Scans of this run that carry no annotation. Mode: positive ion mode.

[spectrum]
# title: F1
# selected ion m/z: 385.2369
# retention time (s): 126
|m/z|相対強度|
|:-:|:-:|
|70.036|175|
|72.052|78|
|86.033|88|
|86.069|317|
|115.062|150|
|116.047|606|
|120.058|92|
|127.064|180|
|129.079|85|
|143.096|234|
|155.060|144|
|171.058|68|
|173.073|1000|
|174.077|60|
|185.146|235|
|197.087|94|
|213.144|81|
|270.132|104|

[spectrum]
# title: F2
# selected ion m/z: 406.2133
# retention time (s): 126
|m/z|相対強度|
|:-:|:-:|
|70.036|257|
|86.033|280|
|86.069|215|
|115.062|182|
|120.056|299|
|127.064|244|
|129.079|1000|
|143.060|312|
|143.096|237|
|155.060|298|
|171.057|776|
|212.123|511|
|227.123|266|
|230.132|181|
|240.120|247|
|342.180|293|
|382.200|257|
|400.210|201|

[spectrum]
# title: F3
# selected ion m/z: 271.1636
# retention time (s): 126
|m/z|相対強度|
|:-:|:-:|
|70.036|389|
|86.069|602|
|110.047|241|
|112.004|293|
|116.046|292|
|120.056|225|
|127.063|1000|
|129.081|298|
|130.979|199|
|148.991|263|
|155.061|819|
|156.060|306|
|158.072|283|
|169.115|302|
|175.099|974|
|184.058|302|
|202.070|202|
|227.123|396|

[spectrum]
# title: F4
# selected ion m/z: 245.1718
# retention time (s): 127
|m/z|相対強度|
|:-:|:-:|
|69.041|67|
|70.036|140|
|84.016|150|
|84.053|104|
|86.069|1000|
|87.074|51|
|98.034|103|
|103.029|99|
|110.046|62|
|120.057|350|
|125.048|77|
|129.079|83|
|132.079|53|
|153.044|38|
|154.054|109|
|156.058|52|
|170.042|39|
|181.079|209|

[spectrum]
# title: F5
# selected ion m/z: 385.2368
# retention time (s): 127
|m/z|相対強度|
|:-:|:-:|
|70.036|184|
|86.032|74|
|86.069|341|
|112.063|81|
|115.063|92|
|116.047|625|
|120.057|93|
|127.063|139|
|129.079|115|
|143.096|261|
|155.062|149|
|171.058|82|
|173.073|1000|
|174.075|63|
|185.147|280|
|213.142|73|
|270.132|102|
|329.147|64|

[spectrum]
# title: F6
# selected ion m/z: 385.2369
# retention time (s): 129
|m/z|相対強度|
|:-:|:-:|
|70.036|240|
|72.051|112|
|84.053|68|
|86.069|366|
|115.063|117|
|116.047|699|
|120.058|99|
|127.064|176|
|129.079|104|
|143.096|204|
|155.062|111|
|171.057|64|
|173.073|1000|
|174.076|94|
|185.146|301|
|197.087|79|
|213.143|70|
|270.132|64|

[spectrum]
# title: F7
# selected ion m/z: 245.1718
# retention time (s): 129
|m/z|相対強度|
|:-:|:-:|
|69.041|77|
|70.036|222|
|84.017|221|
|84.054|173|
|86.069|1000|
|91.028|45|
|98.035|64|
|103.030|104|
|110.047|51|
|112.062|45|
|120.057|444|
|125.047|72|
|129.080|65|
|154.053|113|
|156.059|48|
|170.042|52|
|181.080|154|
|228.088|105|

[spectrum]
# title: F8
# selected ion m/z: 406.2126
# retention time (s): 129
|m/z|相対強度|
|:-:|:-:|
|70.036|224|
|84.053|141|
|86.033|218|
|101.045|132|
|115.062|198|
|120.057|200|
|127.064|193|
|129.080|1000|
|130.083|161|
|143.061|215|
|143.097|162|
|155.062|207|
|171.057|510|
|212.124|225|
|227.123|127|
|240.120|281|
|342.178|177|
|382.200|187|

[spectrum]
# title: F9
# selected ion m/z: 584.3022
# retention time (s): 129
|m/z|相対強度|
|:-:|:-:|
|70.036|227|
|86.033|194|
|127.063|406|
|129.081|161|
|143.061|161|
|143.096|200|
|155.061|609|
|171.057|524|
|171.094|170|
|189.069|617|
|226.104|237|
|244.115|327|
|286.128|1000|
|287.131|191|
|300.108|184|
|343.154|148|
|414.190|443|
|584.308|163|

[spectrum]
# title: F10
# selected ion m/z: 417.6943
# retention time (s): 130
|m/z|相対強度|
|:-:|:-:|
|70.036|718|
|86.033|393|
|110.047|479|
|115.062|627|
|116.047|884|
|120.057|373|
|127.064|554|
|129.080|669|
|130.980|401|
|143.097|387|
|155.061|586|
|171.058|599|
|189.070|390|
|226.104|472|
|269.094|1000|
|276.097|428|
|391.166|906|
|397.159|825|

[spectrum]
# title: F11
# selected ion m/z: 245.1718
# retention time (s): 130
|m/z|相対強度|
|:-:|:-:|
|69.040|45|
|70.036|108|
|84.017|71|
|84.054|108|
|86.069|1000|
|87.073|35|
|91.028|43|
|103.030|82|
|110.046|54|
|120.057|265|
|125.048|58|
|127.065|38|
|130.027|50|
|154.053|79|
|170.039|36|
|172.090|37|
|181.081|52|
|228.090|43|

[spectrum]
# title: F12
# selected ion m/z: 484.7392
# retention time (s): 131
|m/z|相対強度|
|:-:|:-:|
|70.036|402|
|86.033|257|
|115.063|178|
|120.057|370|
|127.063|338|
|129.079|281|
|143.060|384|
|143.096|453|
|147.055|219|
|155.061|342|
|171.057|538|
|217.118|611|
|244.115|964|
|245.115|467|
|315.147|245|
|341.173|1000|
|342.175|188|
|399.683|374|

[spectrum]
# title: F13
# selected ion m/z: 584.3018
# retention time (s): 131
|m/z|相対強度|
|:-:|:-:|
|70.036|293|
|86.033|279|
|115.063|283|
|127.064|651|
|129.080|370|
|143.060|309|
|143.097|311|
|155.061|824|
|171.058|889|
|171.094|209|
|189.070|770|
|226.103|374|
|242.099|202|
|244.115|500|
|268.117|236|
|286.128|1000|
|300.108|335|
|414.192|812|

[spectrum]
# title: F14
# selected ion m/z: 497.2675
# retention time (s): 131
|m/z|相対強度|
|:-:|:-:|
|70.036|344|
|86.033|185|
|86.069|118|
|115.063|180|
|127.063|641|
|129.080|246|
|143.060|187|
|143.096|151|
|155.061|1000|
|171.058|280|
|189.068|117|
|212.123|441|
|213.071|140|
|226.103|110|
|230.098|914|
|231.101|148|
|244.115|124|
|269.149|250|

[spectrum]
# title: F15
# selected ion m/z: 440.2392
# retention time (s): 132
|m/z|相対強度|
|:-:|:-:|
|70.036|433|
|86.069|130|
|127.064|724|
|129.080|185|
|136.054|139|
|143.061|131|
|143.097|165|
|155.061|1000|
|169.114|685|
|171.058|241|
|183.131|137|
|187.090|597|
|197.111|208|
|212.088|274|
|244.115|725|
|254.137|160|
|279.122|292|
|440.244|521|

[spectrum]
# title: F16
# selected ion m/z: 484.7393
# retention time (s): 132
|m/z|相対強度|
|:-:|:-:|
|70.036|369|
|86.033|260|
|86.069|202|
|120.057|380|
|127.064|325|
|129.080|249|
|143.060|342|
|143.096|469|
|147.056|235|
|155.062|265|
|171.057|614|
|217.118|659|
|244.115|1000|
|245.115|486|
|315.147|289|
|341.173|968|
|399.684|466|
|400.185|238|

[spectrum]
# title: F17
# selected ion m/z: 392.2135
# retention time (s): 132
|m/z|相対強度|
|:-:|:-:|
|70.036|479|
|84.053|198|
|86.033|279|
|86.069|313|
|101.045|530|
|115.063|353|
|120.057|386|
|127.064|419|
|129.043|539|
|129.079|537|
|143.060|363|
|143.096|280|
|147.093|255|
|155.061|394|
|171.057|612|
|226.140|431|
|244.152|1000|
|301.176|718|

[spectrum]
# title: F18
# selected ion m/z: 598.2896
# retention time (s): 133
|m/z|相対強度|
|:-:|:-:|
|86.033|240|
|127.064|281|
|129.080|183|
|143.060|179|
|143.097|271|
|155.061|407|
|171.058|524|
|189.069|273|
|244.116|375|
|357.168|196|
|379.668|214|
|399.684|371|
|428.196|1000|
|428.696|495|
|429.198|173|
|513.232|941|
|513.734|604|
|514.236|196|

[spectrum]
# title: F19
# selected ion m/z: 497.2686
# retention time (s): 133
|m/z|相対強度|
|:-:|:-:|
|70.036|229|
|86.033|116|
|86.069|111|
|115.063|165|
|120.057|88|
|127.064|558|
|129.079|216|
|143.060|155|
|143.097|152|
|155.061|754|
|169.114|97|
|171.057|218|
|212.124|278|
|213.072|152|
|226.103|111|
|230.099|1000|
|231.101|140|
|269.148|138|

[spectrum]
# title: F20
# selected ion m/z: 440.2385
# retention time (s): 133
|m/z|相対強度|
|:-:|:-:|
|70.036|364|
|86.033|131|
|86.069|130|
|115.062|148|
|127.064|777|
|129.079|237|
|143.059|137|
|143.097|181|
|155.061|1000|
|169.115|625|
|171.057|259|
|187.090|547|
|197.111|190|
|212.087|250|
|244.115|744|
|254.139|151|
|279.122|268|
|440.245|586|

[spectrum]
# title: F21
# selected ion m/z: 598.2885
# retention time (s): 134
|m/z|相対強度|
|:-:|:-:|
|70.036|161|
|86.033|194|
|127.064|290|
|143.060|176|
|143.097|241|
|155.061|297|
|171.057|457|
|189.069|219|
|244.115|344|
|357.168|153|
|379.668|178|
|399.683|296|
|428.195|1000|
|428.697|454|
|429.199|158|
|513.233|966|
|513.733|705|
|514.234|217|

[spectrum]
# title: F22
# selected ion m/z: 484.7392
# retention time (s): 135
|m/z|相対強度|
|:-:|:-:|
|70.036|406|
|86.033|323|
|86.069|178|
|120.057|462|
|127.064|345|
|129.079|312|
|143.060|325|
|143.096|414|
|147.055|235|
|155.061|358|
|171.057|599|
|217.117|685|
|244.115|990|
|245.114|549|
|315.147|230|
|341.173|1000|
|399.683|463|
|400.184|254|

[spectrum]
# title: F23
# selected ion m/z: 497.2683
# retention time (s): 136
|m/z|相対強度|
|:-:|:-:|
|70.036|329|
|86.033|154|
|86.069|137|
|115.063|159|
|120.057|105|
|127.063|622|
|129.080|259|
|143.060|189|
|143.097|110|
|155.061|866|
|156.063|101|
|169.115|99|
|171.057|291|
|189.069|104|
|213.072|169|
|230.099|1000|
|231.102|121|
|244.116|106|

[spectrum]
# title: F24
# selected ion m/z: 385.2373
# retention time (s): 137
|m/z|相対強度|
|:-:|:-:|
|70.036|98|
|72.052|113|
|86.033|40|
|86.069|226|
|116.047|683|
|117.049|46|
|120.057|41|
|127.063|91|
|129.079|49|
|143.060|33|
|143.097|49|
|155.061|51|
|173.073|1000|
|174.076|88|
|185.147|302|
|186.150|34|
|213.143|76|
|286.163|44|

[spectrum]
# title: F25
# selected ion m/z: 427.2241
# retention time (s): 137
|m/z|相対強度|
|:-:|:-:|
|70.036|150|
|86.033|344|
|86.069|171|
|101.046|135|
|115.062|132|
|120.057|176|
|127.064|179|
|129.080|175|
|143.060|442|
|143.096|134|
|155.061|196|
|171.057|1000|
|175.100|114|
|255.131|175|
|284.149|130|
|363.192|217|
|363.694|141|
|425.208|287|

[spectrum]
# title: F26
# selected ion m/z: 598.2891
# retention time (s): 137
|m/z|相対強度|
|:-:|:-:|
|70.035|317|
|86.033|275|
|127.064|469|
|129.079|263|
|143.060|217|
|143.096|262|
|155.061|645|
|171.057|664|
|189.069|472|
|244.115|949|
|268.116|189|
|357.168|240|
|414.191|230|
|428.196|852|
|428.697|444|
|513.233|1000|
|513.734|672|
|514.234|224|

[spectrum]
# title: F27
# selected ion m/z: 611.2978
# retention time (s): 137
|m/z|相対強度|
|:-:|:-:|
|70.036|242|
|86.033|103|
|115.063|148|
|127.064|705|
|129.080|192|
|155.061|988|
|171.057|357|
|173.073|226|
|187.090|133|
|189.069|602|
|268.117|243|
|286.128|1000|
|287.131|152|
|325.141|163|
|343.152|279|
|369.205|153|
|553.258|106|
|611.304|379|

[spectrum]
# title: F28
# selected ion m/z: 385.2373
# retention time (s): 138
|m/z|相対強度|
|:-:|:-:|
|70.036|95|
|72.052|108|
|84.053|30|
|86.070|217|
|115.062|31|
|116.047|757|
|117.050|39|
|127.064|85|
|129.079|42|
|143.096|38|
|155.061|46|
|173.073|1000|
|174.076|90|
|185.147|311|
|186.150|30|
|213.143|80|
|286.163|40|
|296.148|32|

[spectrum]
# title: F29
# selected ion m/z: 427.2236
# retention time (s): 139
|m/z|相対強度|
|:-:|:-:|
|70.036|215|
|86.033|296|
|86.069|259|
|115.063|174|
|120.057|251|
|127.064|219|
|129.044|113|
|129.080|243|
|143.060|438|
|143.096|234|
|155.061|325|
|171.057|1000|
|175.100|138|
|189.070|161|
|255.132|144|
|284.148|129|
|363.192|167|
|425.208|187|

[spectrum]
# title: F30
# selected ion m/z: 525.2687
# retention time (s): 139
|m/z|相対強度|
|:-:|:-:|
|70.036|281|
|86.033|202|
|127.063|481|
|129.079|238|
|143.060|230|
|143.096|214|
|155.061|546|
|171.058|457|
|187.090|945|
|201.107|204|
|238.105|360|
|244.116|260|
|357.168|1000|
|382.698|189|
|420.255|434|
|448.249|240|
|495.288|457|
|523.284|682|

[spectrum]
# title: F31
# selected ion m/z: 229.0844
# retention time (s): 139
|m/z|相対強度|
|:-:|:-:|
|70.036|54|
|84.017|44|
|84.054|41|
|115.031|46|
|125.048|530|
|130.042|23|
|142.043|43|
|143.051|69|
|146.039|23|
|153.082|124|
|156.060|22|
|158.076|86|
|168.057|36|
|181.079|1000|
|182.080|57|
|183.073|740|
|184.077|67|
|229.081|39|

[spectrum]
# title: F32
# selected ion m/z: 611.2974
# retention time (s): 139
|m/z|相対強度|
|:-:|:-:|
|70.036|284|
|86.033|135|
|115.063|163|
|127.064|831|
|129.080|187|
|143.060|141|
|143.097|130|
|155.061|1000|
|171.058|389|
|173.073|165|
|189.069|456|
|226.103|168|
|268.116|185|
|286.128|600|
|286.165|155|
|325.142|183|
|343.152|218|
|456.239|135|

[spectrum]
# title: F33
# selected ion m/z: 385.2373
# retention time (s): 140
|m/z|相対強度|
|:-:|:-:|
|70.036|70|
|72.052|96|
|86.069|218|
|110.047|26|
|116.047|733|
|117.050|48|
|127.063|79|
|129.079|31|
|143.096|29|
|155.061|40|
|171.094|28|
|173.073|1000|
|174.076|73|
|185.147|289|
|186.150|38|
|213.143|81|
|286.164|42|
|296.150|34|

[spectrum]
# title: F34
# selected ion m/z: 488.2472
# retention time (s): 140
|m/z|相対強度|
|:-:|:-:|
|70.036|404|
|86.033|165|
|86.070|135|
|115.062|130|
|120.057|554|
|127.063|302|
|129.079|208|
|143.060|164|
|143.096|137|
|147.055|442|
|155.061|262|
|171.057|312|
|183.131|205|
|217.118|479|
|244.115|1000|
|245.115|345|
|341.173|682|
|342.175|280|

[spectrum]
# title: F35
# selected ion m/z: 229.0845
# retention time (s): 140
|m/z|相対強度|
|:-:|:-:|
|70.036|34|
|84.017|29|
|84.053|23|
|115.030|49|
|125.048|452|
|142.043|40|
|143.051|23|
|153.082|119|
|158.076|20|
|168.051|22|
|181.079|1000|
|182.081|55|
|183.074|673|
|184.077|56|
|229.081|22|

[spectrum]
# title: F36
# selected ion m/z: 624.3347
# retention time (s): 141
|m/z|相対強度|
|:-:|:-:|
|127.063|21|
|155.061|29|
|187.090|26|
|357.169|39|
|393.964|32|
|413.971|22|
|454.225|99|
|455.227|30|
|455.983|26|
|475.989|32|
|477.985|50|
|540.004|138|
|558.015|46|
|622.029|1000|
|624.335|21|

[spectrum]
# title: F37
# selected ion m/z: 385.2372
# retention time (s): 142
|m/z|相対強度|
|:-:|:-:|
|70.036|70|
|72.052|101|
|86.069|219|
|110.047|25|
|116.047|699|
|117.050|48|
|120.057|26|
|127.063|73|
|129.080|35|
|155.061|29|
|173.073|1000|
|174.076|82|
|185.147|286|
|186.150|35|
|213.144|77|
|244.151|25|
|286.164|29|
|296.149|33|

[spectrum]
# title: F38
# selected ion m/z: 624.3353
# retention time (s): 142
|m/z|相対強度|
|:-:|:-:|
|127.064|25|
|155.061|33|
|187.090|38|
|268.117|23|
|357.169|48|
|393.963|29|
|454.225|141|
|455.228|39|
|455.983|24|
|475.990|30|
|477.985|49|
|511.248|22|
|540.003|127|
|558.014|44|
|622.029|1000|
|624.333|28|

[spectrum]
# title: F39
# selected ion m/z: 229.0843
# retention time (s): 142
|m/z|相対強度|
|:-:|:-:|
|70.036|43|
|84.017|28|
|115.030|69|
|125.048|415|
|142.044|52|
|153.082|85|
|168.049|31|
|181.079|838|
|182.080|44|
|183.074|1000|
|184.077|101|
|229.083|40|

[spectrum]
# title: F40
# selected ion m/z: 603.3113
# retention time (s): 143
|m/z|相対強度|
|:-:|:-:|
|70.036|100|
|127.064|88|
|129.079|63|
|136.054|93|
|147.055|166|
|155.061|96|
|169.115|137|
|171.058|101|
|189.070|59|
|197.112|201|
|227.088|60|
|233.113|73|
|244.115|1000|
|245.118|150|
|261.111|62|
|407.185|98|
|504.242|54|
|603.312|200|

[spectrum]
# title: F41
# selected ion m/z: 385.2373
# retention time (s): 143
|m/z|相対強度|
|:-:|:-:|
|70.036|89|
|72.052|97|
|86.069|213|
|110.046|41|
|116.047|704|
|117.050|40|
|127.064|70|
|129.080|43|
|155.061|36|
|167.063|44|
|173.073|1000|
|174.076|88|
|185.147|302|
|186.151|33|
|195.059|39|
|213.144|73|
|244.151|53|
|286.164|39|

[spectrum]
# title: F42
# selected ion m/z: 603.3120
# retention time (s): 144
|m/z|相対強度|
|:-:|:-:|
|70.036|68|
|127.064|68|
|136.054|85|
|147.056|159|
|155.061|59|
|169.115|128|
|171.058|59|
|189.070|34|
|197.112|181|
|227.088|56|
|233.114|71|
|244.115|1000|
|245.118|144|
|261.111|59|
|360.184|44|
|407.186|95|
|504.242|53|
|603.312|185|

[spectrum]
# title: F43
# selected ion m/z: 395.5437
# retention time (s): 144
|m/z|相対強度|
|:-:|:-:|
|70.036|394|
|72.052|511|
|86.033|499|
|86.070|792|
|110.046|230|
|112.062|215|
|115.063|293|
|116.046|182|
|120.057|325|
|129.079|399|
|143.060|384|
|143.097|1000|
|155.062|205|
|171.057|574|
|171.130|939|
|175.100|663|
|244.152|275|
|361.175|229|

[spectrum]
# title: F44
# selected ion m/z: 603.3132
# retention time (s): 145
|m/z|相対強度|
|:-:|:-:|
|70.036|68|
|130.027|32|
|136.054|100|
|147.055|185|
|155.061|31|
|169.114|155|
|171.057|31|
|197.111|203|
|198.114|34|
|227.088|56|
|233.114|80|
|244.115|1000|
|245.118|141|
|261.110|65|
|360.184|43|
|407.186|92|
|504.242|49|
|603.313|187|

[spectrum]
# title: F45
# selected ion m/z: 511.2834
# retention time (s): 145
|m/z|相対強度|
|:-:|:-:|
|70.036|247|
|86.033|118|
|86.069|117|
|115.063|91|
|120.057|85|
|127.064|667|
|129.080|145|
|143.060|136|
|155.061|1000|
|156.064|99|
|171.058|253|
|183.131|245|
|187.090|458|
|244.115|323|
|250.142|100|
|325.177|112|
|414.228|148|
|511.284|111|

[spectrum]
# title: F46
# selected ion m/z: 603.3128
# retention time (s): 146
|m/z|相対強度|
|:-:|:-:|
|70.036|81|
|127.064|48|
|136.054|99|
|147.056|184|
|155.061|51|
|169.114|141|
|171.058|52|
|197.111|202|
|198.113|36|
|227.087|64|
|233.114|76|
|244.115|1000|
|245.118|149|
|261.111|64|
|360.184|44|
|407.187|85|
|504.242|49|
|603.313|156|

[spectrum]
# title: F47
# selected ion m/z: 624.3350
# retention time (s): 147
|m/z|相対強度|
|:-:|:-:|
|127.064|30|
|155.061|32|
|171.057|26|
|187.090|32|
|268.117|20|
|357.169|37|
|393.963|32|
|454.225|98|
|455.228|29|
|455.983|26|
|475.990|31|
|477.985|51|
|540.003|134|
|558.014|44|
|622.029|1000|

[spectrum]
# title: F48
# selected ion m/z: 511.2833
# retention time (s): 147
|m/z|相対強度|
|:-:|:-:|
|70.036|324|
|86.033|241|
|86.069|184|
|115.063|178|
|120.057|152|
|127.064|683|
|129.080|225|
|143.060|281|
|143.096|254|
|155.061|1000|
|171.057|559|
|171.094|203|
|183.131|236|
|187.090|330|
|189.070|175|
|228.119|179|
|244.116|255|
|414.228|158|

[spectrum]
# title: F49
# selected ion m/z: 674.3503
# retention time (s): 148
|m/z|相対強度|
|:-:|:-:|
|70.036|55|
|115.063|32|
|127.064|78|
|129.080|43|
|147.056|119|
|155.061|81|
|171.057|88|
|189.069|53|
|226.104|37|
|227.088|42|
|233.114|145|
|244.115|1000|
|245.118|135|
|261.111|93|
|268.153|50|
|407.187|50|
|504.242|163|
|505.245|54|

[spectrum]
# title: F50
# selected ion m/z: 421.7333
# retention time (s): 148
|m/z|相対強度|
|:-:|:-:|
|70.036|248|
|72.052|271|
|86.033|209|
|86.069|263|
|115.063|196|
|120.057|198|
|127.064|216|
|129.080|410|
|143.060|246|
|143.097|269|
|155.061|283|
|158.072|157|
|171.057|493|
|171.130|1000|
|175.100|437|
|199.127|341|
|256.152|303|
|300.108|223|

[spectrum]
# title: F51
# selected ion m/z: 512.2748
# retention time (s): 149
|m/z|相対強度|
|:-:|:-:|
|70.036|297|
|127.064|580|
|129.080|346|
|143.060|242|
|143.097|421|
|155.061|1000|
|171.057|592|
|171.093|350|
|171.130|513|
|183.131|285|
|187.090|357|
|189.069|291|
|199.127|278|
|226.103|268|
|228.119|483|
|244.115|343|
|256.152|459|
|442.236|255|

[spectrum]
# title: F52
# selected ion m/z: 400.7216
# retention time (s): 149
|m/z|相対強度|
|:-:|:-:|
|70.036|371|
|72.052|527|
|86.033|395|
|86.069|539|
|115.063|595|
|116.046|236|
|120.057|358|
|127.063|458|
|129.080|511|
|143.061|461|
|143.097|951|
|155.061|360|
|171.057|1000|
|171.094|258|
|171.130|958|
|189.069|263|
|226.104|541|
|300.108|954|

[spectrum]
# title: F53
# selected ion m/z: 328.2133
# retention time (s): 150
|m/z|相対強度|
|:-:|:-:|
|70.036|411|
|72.052|69|
|84.053|29|
|86.069|44|
|98.034|22|
|110.048|30|
|120.057|56|
|129.080|46|
|136.053|21|
|169.114|151|
|183.131|38|
|197.111|45|
|229.140|1000|
|230.143|82|

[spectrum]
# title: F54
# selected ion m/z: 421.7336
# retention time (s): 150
|m/z|相対強度|
|:-:|:-:|
|70.036|147|
|72.052|303|
|86.033|187|
|86.069|219|
|115.062|111|
|120.057|161|
|129.080|230|
|143.060|207|
|143.096|236|
|155.061|154|
|158.073|163|
|171.057|425|
|171.130|1000|
|172.133|127|
|175.100|428|
|199.127|348|
|256.152|310|
|300.109|204|

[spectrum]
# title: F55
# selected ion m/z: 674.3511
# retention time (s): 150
|m/z|相対強度|
|:-:|:-:|
|70.036|42|
|127.064|37|
|129.079|24|
|143.096|28|
|147.055|110|
|155.061|47|
|171.057|38|
|171.093|26|
|189.069|25|
|227.088|44|
|233.114|131|
|244.115|1000|
|245.118|139|
|261.110|80|
|268.153|52|
|407.186|45|
|504.242|181|
|505.244|57|

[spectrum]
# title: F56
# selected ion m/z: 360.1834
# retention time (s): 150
|m/z|相対強度|
|:-:|:-:|
|70.036|761|
|86.069|94|
|98.034|64|
|110.047|64|
|116.047|551|
|120.057|871|
|121.061|77|
|127.063|91|
|129.080|84|
|143.096|52|
|155.061|59|
|183.131|51|
|217.118|1000|
|218.121|128|
|245.115|81|
|263.126|809|
|264.129|95|
|360.184|62|

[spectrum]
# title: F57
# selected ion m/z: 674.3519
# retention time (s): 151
|m/z|相対強度|
|:-:|:-:|
|70.036|38|
|127.064|20|
|143.097|29|
|147.056|127|
|155.061|21|
|171.094|26|
|227.088|45|
|233.114|143|
|234.117|21|
|244.115|1000|
|245.118|137|
|261.111|78|
|268.153|47|
|407.187|45|
|504.242|158|
|505.245|56|

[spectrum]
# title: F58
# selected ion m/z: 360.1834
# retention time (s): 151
|m/z|相対強度|
|:-:|:-:|
|70.036|647|
|71.039|34|
|84.053|25|
|86.069|36|
|98.034|43|
|116.047|516|
|117.050|38|
|120.057|857|
|121.060|70|
|127.063|29|
|129.079|48|
|148.055|38|
|217.118|1000|
|218.121|106|
|245.114|75|
|263.126|597|
|264.129|64|
|360.181|42|

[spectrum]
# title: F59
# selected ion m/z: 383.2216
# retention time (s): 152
|m/z|相対強度|
|:-:|:-:|
|70.036|177|
|86.069|66|
|116.047|67|
|120.057|26|
|127.064|1000|
|128.067|66|
|129.079|22|
|155.061|918|
|156.064|63|
|169.115|28|
|183.131|62|
|215.123|261|
|240.156|48|
|268.152|25|
|272.148|60|

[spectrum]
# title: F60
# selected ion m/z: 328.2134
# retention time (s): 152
|m/z|相対強度|
|:-:|:-:|
|70.036|627|
|72.051|109|
|84.054|124|
|86.070|152|
|110.047|93|
|120.057|170|
|127.064|41|
|129.080|192|
|130.042|39|
|136.055|49|
|155.060|53|
|169.114|241|
|175.100|41|
|183.131|71|
|197.109|46|
|215.123|241|
|229.140|1000|
|230.143|66|

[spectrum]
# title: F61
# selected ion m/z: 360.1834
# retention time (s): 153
|m/z|相対強度|
|:-:|:-:|
|70.036|654|
|71.039|28|
|98.034|31|
|103.029|26|
|116.047|547|
|117.049|30|
|120.057|827|
|121.060|66|
|148.055|39|
|217.118|1000|
|218.121|117|
|245.115|71|
|247.097|26|
|263.126|428|
|264.129|47|
|360.184|25|

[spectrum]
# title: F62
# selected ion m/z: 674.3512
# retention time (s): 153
|m/z|相対強度|
|:-:|:-:|
|70.036|73|
|127.064|109|
|147.055|113|
|155.061|119|
|171.057|66|
|177.084|50|
|187.090|67|
|189.069|54|
|227.088|50|
|233.114|133|
|244.115|1000|
|245.118|135|
|261.111|77|
|372.216|54|
|407.187|48|
|504.242|145|
|505.243|52|
|506.238|50|

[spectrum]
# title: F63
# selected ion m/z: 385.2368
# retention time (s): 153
|m/z|相対強度|
|:-:|:-:|
|70.036|232|
|86.069|108|
|116.047|61|
|120.057|44|
|127.064|1000|
|128.067|66|
|129.078|38|
|143.097|32|
|155.061|894|
|156.064|69|
|169.114|77|
|183.131|48|
|215.123|625|
|216.126|76|
|240.156|35|
|255.122|26|
|268.153|24|
|272.148|126|

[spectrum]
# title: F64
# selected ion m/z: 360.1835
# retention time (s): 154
|m/z|相対強度|
|:-:|:-:|
|70.036|642|
|71.040|33|
|86.069|23|
|103.029|30|
|116.047|555|
|117.050|36|
|120.057|883|
|121.060|70|
|127.064|21|
|129.079|20|
|148.054|40|
|217.118|1000|
|218.121|98|
|245.114|76|
|247.097|21|
|263.126|330|
|264.128|41|

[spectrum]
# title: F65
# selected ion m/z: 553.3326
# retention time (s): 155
|m/z|相対強度|
|:-:|:-:|
|70.036|61|
|127.064|34|
|130.027|40|
|147.055|221|
|155.061|44|
|169.114|49|
|171.057|57|
|183.131|168|
|211.128|250|
|212.131|38|
|215.123|141|
|227.088|65|
|244.115|1000|
|245.118|143|
|272.148|33|
|310.202|39|
|385.201|88|
|553.332|88|

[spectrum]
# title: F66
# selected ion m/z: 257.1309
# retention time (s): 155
|m/z|相対強度|
|:-:|:-:|
|70.036|134|
|83.033|42|
|86.069|193|
|93.018|47|
|103.029|33|
|110.047|1000|
|111.050|45|
|120.057|300|
|138.044|39|
|166.041|139|
|178.116|75|
|188.125|46|
|190.116|30|
|217.093|38|
|217.117|33|
|234.109|71|
|235.104|226|
|251.137|57|

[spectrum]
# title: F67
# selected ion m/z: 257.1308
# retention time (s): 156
|m/z|相対強度|
|:-:|:-:|
|70.036|136|
|83.033|45|
|86.069|196|
|93.018|44|
|103.029|36|
|110.047|1000|
|111.049|49|
|120.057|285|
|138.045|39|
|166.042|128|
|178.115|70|
|188.126|39|
|190.116|31|
|217.092|40|
|223.141|28|
|234.110|67|
|235.105|207|
|251.137|59|

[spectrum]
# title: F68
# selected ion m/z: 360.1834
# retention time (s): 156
|m/z|相対強度|
|:-:|:-:|
|70.036|554|
|71.039|29|
|86.069|33|
|100.051|21|
|103.029|23|
|116.047|559|
|117.050|26|
|120.057|899|
|121.061|68|
|129.080|22|
|148.055|29|
|217.118|1000|
|218.120|101|
|229.140|20|
|245.114|79|
|263.126|207|
|264.129|28|

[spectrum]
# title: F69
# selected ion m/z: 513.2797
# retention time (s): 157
|m/z|相対強度|
|:-:|:-:|
|70.036|320|
|86.069|168|
|110.047|743|
|120.057|190|
|127.064|554|
|155.061|764|
|166.041|1000|
|169.114|391|
|171.057|235|
|178.116|247|
|183.131|214|
|187.090|195|
|213.107|340|
|223.140|328|
|234.109|543|
|251.137|743|
|263.126|796|
|264.129|173|

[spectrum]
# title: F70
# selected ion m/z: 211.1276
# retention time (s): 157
|m/z|相対強度|
|:-:|:-:|
|70.036|358|
|86.069|211|
|98.034|189|
|112.002|34|
|114.067|110|
|126.055|35|
|127.064|46|
|137.050|48|
|138.106|453|
|139.109|25|
|153.045|145|
|154.053|1000|
|155.059|67|
|155.134|156|
|166.104|38|
|183.131|252|
|194.099|36|
|211.128|308|

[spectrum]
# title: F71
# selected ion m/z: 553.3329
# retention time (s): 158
|m/z|相対強度|
|:-:|:-:|
|70.036|72|
|130.027|43|
|147.055|229|
|155.062|48|
|169.114|57|
|171.057|50|
|183.131|179|
|189.070|36|
|197.112|41|
|211.128|262|
|212.130|41|
|215.123|111|
|227.088|67|
|244.115|1000|
|245.118|145|
|310.202|37|
|385.201|62|
|553.332|75|

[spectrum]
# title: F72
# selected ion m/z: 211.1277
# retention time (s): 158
|m/z|相対強度|
|:-:|:-:|
|70.036|406|
|86.069|252|
|98.034|230|
|110.035|25|
|112.002|37|
|114.067|130|
|126.056|41|
|127.064|48|
|137.049|56|
|138.106|477|
|153.045|196|
|154.053|1000|
|155.058|79|
|155.134|145|
|166.104|32|
|183.131|280|
|194.099|42|
|211.128|358|

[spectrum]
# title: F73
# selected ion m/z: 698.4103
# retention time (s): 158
|m/z|相対強度|
|:-:|:-:|
|171.094|99|
|183.131|377|
|199.091|106|
|211.128|493|
|215.123|86|
|217.102|613|
|268.153|224|
|294.170|212|
|312.181|1000|
|313.184|183|
|318.156|409|
|319.159|73|
|383.221|169|
|482.293|230|
|483.296|74|
|510.289|77|
|528.300|515|
|529.303|167|

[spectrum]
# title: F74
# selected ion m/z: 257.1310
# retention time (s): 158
|m/z|相対強度|
|:-:|:-:|
|70.036|110|
|83.033|64|
|84.053|32|
|86.069|211|
|93.018|54|
|95.034|30|
|103.029|29|
|110.046|1000|
|111.049|80|
|120.057|353|
|138.044|41|
|166.042|132|
|178.115|93|
|190.116|30|
|217.092|40|
|234.109|75|
|235.104|212|
|251.137|68|

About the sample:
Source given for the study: Skin microbe isolates
Acquired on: impact HD
Material: culture extract of skin isolate
Extract: SPE HLB, 100% MeOH elution
Setting: human skin isolate
Medium: TSB
Dataset: Human Skin Microbiome Isolates
Accession: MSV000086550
